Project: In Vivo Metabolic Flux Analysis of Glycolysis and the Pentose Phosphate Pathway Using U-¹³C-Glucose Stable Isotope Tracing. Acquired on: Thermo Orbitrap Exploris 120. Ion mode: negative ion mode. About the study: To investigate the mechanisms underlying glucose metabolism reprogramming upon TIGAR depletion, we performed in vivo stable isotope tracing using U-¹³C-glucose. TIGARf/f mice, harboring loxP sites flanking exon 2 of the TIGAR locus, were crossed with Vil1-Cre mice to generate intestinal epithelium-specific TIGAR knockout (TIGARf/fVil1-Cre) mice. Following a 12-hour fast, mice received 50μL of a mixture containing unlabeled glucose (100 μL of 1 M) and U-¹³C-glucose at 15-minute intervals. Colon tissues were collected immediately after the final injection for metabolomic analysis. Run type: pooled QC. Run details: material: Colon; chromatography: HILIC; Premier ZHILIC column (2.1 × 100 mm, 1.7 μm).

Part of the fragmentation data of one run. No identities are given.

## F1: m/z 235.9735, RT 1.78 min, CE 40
59.0139 100
60.0172 8
80.9654 3
89.9783 3
116.9287 5
133.9682 4
177.9581 4
194.9816 8
201.0723 5
202.0788 14
203.0870 12

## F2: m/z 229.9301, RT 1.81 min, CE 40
117.9472 3
201.0711 28
202.0788 100
203.0869 78

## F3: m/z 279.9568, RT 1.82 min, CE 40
79.9576 9
80.9651 46
136.0073 100
137.0110 4
164.8946 4
201.0714 21
202.0788 74
203.0869 67
279.9570 10

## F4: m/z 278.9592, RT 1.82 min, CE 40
79.9577 6
80.9652 49
99.9339 4
136.0075 100
163.8958 5
201.0720 29
202.0788 88
203.0871 76
219.9465 8
278.9563 5

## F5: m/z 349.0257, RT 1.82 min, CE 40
80.9650 12
136.0073 100
163.0182 77
201.0709 18
202.0788 57
202.1030 3
203.0865 49

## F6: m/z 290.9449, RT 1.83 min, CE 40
99.9256 4
100.9332 8
116.9285 68
125.9022 4
191.8690 3
201.0711 32
202.0788 100
203.0868 88

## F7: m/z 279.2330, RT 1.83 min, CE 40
79.8709 2
79.9575 5
80.9653 23
136.0076 62
163.8961 6
201.0714 17
202.0543 3
202.0788 60
203.0873 45
219.9441 4
279.2333 100

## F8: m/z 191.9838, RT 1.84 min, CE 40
59.0139 100
79.9578 5
132.9708 15
158.8076 4
176.9611 14

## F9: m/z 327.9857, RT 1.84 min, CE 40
108.0207 13
133.0160 3
151.0264 100
152.0299 4
201.0724 9
202.0788 29
203.0871 32
223.9757 6
267.9660 5

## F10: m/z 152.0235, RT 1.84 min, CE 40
108.0204 41
109.0243 100
127.0353 6

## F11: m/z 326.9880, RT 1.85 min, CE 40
108.0207 13
151.0263 100
201.0719 16
202.0788 54
203.0871 47

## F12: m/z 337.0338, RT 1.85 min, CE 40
79.9583 4
80.9651 5
87.0765 3
96.9605 4
108.0207 10
136.0074 65
145.1459 4
151.0262 100
155.9903 4
163.0182 54
201.0712 27
202.0539 5
202.0788 98
202.2486 3
203.0868 79
215.2242 3

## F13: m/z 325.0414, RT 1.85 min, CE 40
108.0205 12
151.0264 100
183.0125 5
201.0715 8
202.0788 27
203.0872 22

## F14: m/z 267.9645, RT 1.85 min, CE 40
62.9170 3
104.0993 3
126.9351 5
133.0159 40
134.1761 4
199.9763 4
201.0716 33
202.0788 100
203.0869 90
223.9754 52
267.9657 18

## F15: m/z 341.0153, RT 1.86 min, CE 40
108.0205 12
151.0264 100
201.0725 14
202.0788 51
203.0870 40

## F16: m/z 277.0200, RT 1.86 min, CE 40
59.0138 3
77.9033 4
151.0263 6
173.0083 8
201.0718 23
202.0788 100
202.1030 4
203.0868 75

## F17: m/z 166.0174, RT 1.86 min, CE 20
52.9916 65
68.9959 100
104.3303 67
164.0858 69

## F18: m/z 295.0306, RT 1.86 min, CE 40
98.9563 4
151.0267 11
201.0712 31
202.0788 95
203.0868 100

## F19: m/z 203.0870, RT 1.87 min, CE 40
59.0139 100
60.0175 3
159.0342 3
174.9918 3
201.0713 29
203.0867 82

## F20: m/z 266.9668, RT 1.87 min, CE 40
98.9560 7
125.9368 6
150.0180 7
162.9851 3
179.9593 4
201.0713 34
202.0788 100
203.0866 81
222.9776 17
224.9578 3

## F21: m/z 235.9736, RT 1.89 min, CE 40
59.0139 100
60.0172 8
80.9653 4
133.9683 5
177.9577 4
194.9818 6
201.0714 6
202.0788 17
203.0866 14

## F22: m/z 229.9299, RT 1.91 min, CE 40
201.0715 25
202.0788 100
203.0867 84

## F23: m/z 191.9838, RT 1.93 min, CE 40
59.0138 100
80.9653 4
132.9706 16
150.0231 7
176.9606 8

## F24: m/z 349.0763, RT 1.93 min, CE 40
96.9602 4
135.0313 100
201.0715 21
202.0788 63
203.0868 56
267.0735 67

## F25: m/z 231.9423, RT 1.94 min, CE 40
87.9365 40
159.9576 60
201.0708 36
202.0788 100
203.0865 94

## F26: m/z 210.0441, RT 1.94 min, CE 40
79.9577 10
80.9652 7
84.9909 8
106.9807 7
124.0074 36
128.9872 3
152.0025 11
201.0721 32
202.0788 100
203.0867 88
210.0441 62

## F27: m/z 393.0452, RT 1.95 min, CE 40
87.0087 4
135.0315 72
201.0716 27
202.0788 100
203.0871 85
267.0740 60

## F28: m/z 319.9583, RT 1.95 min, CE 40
87.0087 42
87.9365 28
159.9576 64
201.0714 35
202.0788 100
203.0867 91
231.9424 40

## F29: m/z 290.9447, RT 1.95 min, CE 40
86.9391 4
87.0091 11
100.9340 10
116.9286 62
158.9599 6
201.0715 33
202.0538 3
202.0788 100
203.0868 84
290.9456 4

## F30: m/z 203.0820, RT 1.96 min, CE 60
59.0139 100
84.9736 4
86.9388 4
86.9755 10
123.0361 4
130.9525 5
130.9654 16
158.9614 6
160.8931 4
201.0724 44

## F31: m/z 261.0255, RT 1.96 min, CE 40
96.9602 4
181.0868 31
189.0598 4
201.0714 39
202.0788 94
203.0868 100

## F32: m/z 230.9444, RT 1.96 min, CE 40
86.9387 12
87.0088 4
100.9544 5
106.9922 3
114.9698 3
158.9596 5
201.0714 36
202.0788 100
203.0869 96
214.0060 3
223.9543 3

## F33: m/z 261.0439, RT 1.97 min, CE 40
79.9577 4
181.0873 26
189.0600 4
201.0713 30
202.0788 100
203.0868 82

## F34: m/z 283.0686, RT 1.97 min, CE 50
151.0265 11
201.0714 33
202.0788 100
203.0867 85
283.0692 3

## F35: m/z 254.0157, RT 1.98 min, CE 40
201.0719 26
202.0788 100
203.0870 83

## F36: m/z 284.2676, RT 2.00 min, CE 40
59.0138 4
85.8830 3
201.0715 34
202.0788 100
202.1026 4
203.0863 96
284.2679 65

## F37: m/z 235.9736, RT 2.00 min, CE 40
59.0138 100
60.0172 9
80.9651 4
116.9285 5
133.9682 4
177.9582 5
194.9818 4
201.0714 6
202.0788 20
203.0867 15

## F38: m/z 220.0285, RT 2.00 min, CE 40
61.9885 7
79.9574 19
80.9652 16
106.9802 4
112.0407 15
124.0075 74
201.0713 34
202.0788 100
203.0870 90
220.0285 59

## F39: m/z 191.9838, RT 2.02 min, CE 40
59.0138 100
132.9708 14
176.9610 12

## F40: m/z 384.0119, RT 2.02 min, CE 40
54.8985 3
135.0314 29
142.9194 3
193.9653 9
201.0717 28
202.0788 99
203.0869 100
207.9816 6
209.9600 10
251.9700 4
323.9921 6
384.0126 20
